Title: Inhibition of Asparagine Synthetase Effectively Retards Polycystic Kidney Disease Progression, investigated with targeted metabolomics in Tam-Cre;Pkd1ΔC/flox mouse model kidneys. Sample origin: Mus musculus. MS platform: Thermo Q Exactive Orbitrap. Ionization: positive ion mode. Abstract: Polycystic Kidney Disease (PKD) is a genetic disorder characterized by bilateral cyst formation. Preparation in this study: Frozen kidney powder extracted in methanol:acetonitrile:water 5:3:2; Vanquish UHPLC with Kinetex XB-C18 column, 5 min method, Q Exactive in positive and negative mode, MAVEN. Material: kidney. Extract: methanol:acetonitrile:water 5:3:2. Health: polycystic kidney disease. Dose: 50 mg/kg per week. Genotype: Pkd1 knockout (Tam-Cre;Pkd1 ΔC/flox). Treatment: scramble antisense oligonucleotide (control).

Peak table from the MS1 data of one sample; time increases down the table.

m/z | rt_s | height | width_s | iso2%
140.987 | 52 | 2.5e5 | 3 | -
159.028 | 52 | 2.4e5 | 2 | -
230.982 | 52 | 2.3e5 | 3 | -
137.988 | 52 | 2.0e5 | 9 | -
193.068 | 52 | 1.8e5 | 2 | -
242.983 | 52 | 1.1e5 | 2 | -
303.119 | 52 | 8.3e4 | 2 | -
359.017 | 52 | 7.7e4 | 3 | -
320.091 | 52 | 7.7e4 | 2 | -
170.065 | 52 | 7.5e4 | 1 | -
335.977 | 52 | 7.0e4 | 1 | -
334.043 | 52 | 6.4e4 | 2 | -
169.061 | 52 | 5.9e4 | 2 | -
295.066 | 52 | 5.6e4 | 1 | -
470.144 | 52 | 5.4e4 | 1 | -
175.002 | 52 | 5.3e4 | 3 | -
153.041 | 53 | 1.2e6 | 1 | -
130.050 | 53 | 8.9e5 | 2 | -
371.604 | 53 | 5.7e5 | 1 | -
666.132 | 53 | 5.2e5 | 2 | -
113.035 | 53 | 4.4e5 | 2 | -
250.038 | 53 | 4.3e5 | 2 | -
248.149 | 53 | 4.1e5 | 2 | -
233.982 | 53 | 3.2e5 | 2 | -
215.016 | 53 | 3.2e5 | 2 | -
437.134 | 53 | 3.2e5 | 2 | -
158.118 | 53 | 2.9e5 | 1 | -
245.077 | 53 | 2.8e5 | 2 | -
349.118 | 53 | 2.3e5 | 2 | -
165.055 | 53 | 2.2e5 | 1 | -
325.056 | 53 | 2.2e5 | 2 | -
233.113 | 53 | 1.4e5 | 1 | -
360.529 | 53 | 1.3e5 | 2 | -
284.099 | 53 | 1.3e5 | 2 | -
169.977 | 53 | 1.1e5 | 12 | -
372.106 | 53 | 1.1e5 | 2 | -
287.980 | 53 | 1.0e5 | 2 | -
275.009 | 53 | 9.5e4 | 2 | -
269.101 | 53 | 8.6e4 | 2 | -
337.080 | 53 | 8.0e4 | 2 | -
